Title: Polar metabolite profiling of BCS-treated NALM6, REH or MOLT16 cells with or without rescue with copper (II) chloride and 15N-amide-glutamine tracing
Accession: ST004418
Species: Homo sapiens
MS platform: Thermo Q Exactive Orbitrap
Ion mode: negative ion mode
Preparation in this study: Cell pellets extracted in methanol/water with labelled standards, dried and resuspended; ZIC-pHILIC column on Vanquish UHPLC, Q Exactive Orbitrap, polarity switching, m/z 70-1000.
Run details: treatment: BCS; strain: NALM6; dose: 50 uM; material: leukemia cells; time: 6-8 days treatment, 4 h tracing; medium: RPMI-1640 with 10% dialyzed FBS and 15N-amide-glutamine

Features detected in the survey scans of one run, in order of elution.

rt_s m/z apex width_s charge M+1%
1173 830.050 1.6e5 7 - -
1173 938.678 1.4e5 9 - -
1173 958.675 1.4e5 9 - -
1175 852.710 2.4e5 7 - -
1175 832.713 2.3e5 9 - -
1175 905.692 2.0e5 7 - -
1175 737.417 1.2e5 7 - -
1176 840.700 4.9e5 9 - -
1176 726.749 4.3e5 9 - -
1176 673.766 4.2e5 7 1 24
1176 620.784 3.9e5 7 1 15
1176 693.763 3.7e5 7 1 21
1176 746.745 3.7e5 9 1 18
1176 640.781 3.2e5 8 1 23
1176 946.665 3.1e5 9 1 20
1176 779.730 3.1e5 9 - -
1176 567.802 3.0e5 9 1 10
1176 587.798 2.6e5 6 1 20
1176 461.838 1.3e5 9 1 13
1178 408.855 6.8e5 10 1 13
1178 375.870 4.5e5 10 1 13
1178 734.735 4.2e5 9 1 16
1178 701.749 2.7e5 7 - -
1178 648.768 2.3e5 7 1 29
1178 681.754 2.1e5 7 1 31
1178 754.731 2.0e5 7 - -
1178 575.789 1.7e5 6 1 25
1178 787.717 1.6e5 7 - -
1178 860.696 1.5e5 6 - -
1178 807.715 1.5e5 7 - -
1179 456.835 8.4e5 12 1 5
1179 628.771 5.4e5 8 1 14
1179 522.807 5.1e5 11 1 10
1179 355.873 5.6e5 9 1 10
1179 562.800 3.1e5 12 1 11
1179 856.674 2.7e5 8 - -
1179 962.639 2.0e5 8 - -
1179 689.741 2.0e5 5 1 25
1179 656.755 1.9e5 5 1 28
1179 595.785 1.9e5 7 1 24
1179 742.721 1.8e5 6 - -
1179 795.704 1.6e5 6 - -
1179 762.718 1.6e5 6 - -
1179 709.736 1.4e5 8 - -
1179 352.868 1.2e5 11 - -
1181 416.842 1.8e6 11 1 6
1181 636.758 2.0e5 6 1 22
1181 350.871 1.9e6 13 - -
1181 644.746 3.5e5 7 1 17
1181 750.709 3.0e5 6 - -
1181 363.860 2.8e5 8 1 17
1181 99.009 2.7e5 18 - -
1181 383.857 2.1e5 9 1 20
1181 578.774 2.0e5 9 1 6
1181 611.759 1.8e5 5 1 34
1181 284.899 1.8e5 12 - -
1181 312.876 1.6e5 14 - -
1181 603.773 1.4e5 6 - -
1181 591.763 1.4e5 6 - -
1181 697.728 1.3e5 6 1 50
1181 717.723 1.2e5 6 - -
1181 583.776 1.2e5 6 1 36
1181 664.742 1.1e5 7 1 42
1182 538.781 3.9e5 10 1 5
1182 424.830 3.0e5 8 - -
1182 477.812 1.3e5 7 1 19
1182 872.648 2.2e5 8 - -
1182 766.683 1.9e5 8 - -
1182 978.613 1.5e5 8 - -
1182 652.733 1.2e5 6 1 45
1184 472.809 5.9e5 9 1 4
1184 660.720 2.5e5 8 1 21
1184 371.847 1.5e5 8 1 27
1184 599.751 1.2e5 5 1 33
1184 432.816 1.2e6 10 1 11
1184 95.986 1.1e6 8 - -
1184 257.982 1.8e5 3 - -
1184 594.748 1.8e5 8 1 7
1184 782.657 1.5e5 8 - -
1184 485.799 1.4e5 6 - -
1184 888.622 1.4e5 9 - -
1184 493.786 1.2e5 7 1 40
1184 619.747 1.1e5 6 1 59
1185 366.845 1.2e6 13 1 3
1185 554.755 3.2e5 11 1 11
1185 676.693 2.1e5 8 1 30
1185 205.918 1.5e5 18 - -
1187 326.852 1.8e6 15 1 4
1187 488.783 4.6e5 11 1 6
1187 448.790 9.0e5 12 1 9
1187 99.009 2.6e5 5 - -
1187 440.803 1.8e5 9 1 33
1187 610.722 1.7e5 10 1 6
1187 798.632 1.5e5 9 - -
1187 920.570 1.3e5 8 - -
1188 570.729 2.9e5 12 1 8
1188 692.667 1.8e5 9 1 31
1188 814.606 1.5e5 8 - -
1190 118.959 5.7e5 11 - -
1191 304.870 1.2e5 19 - -
1193 99.009 2.8e5 6 - -
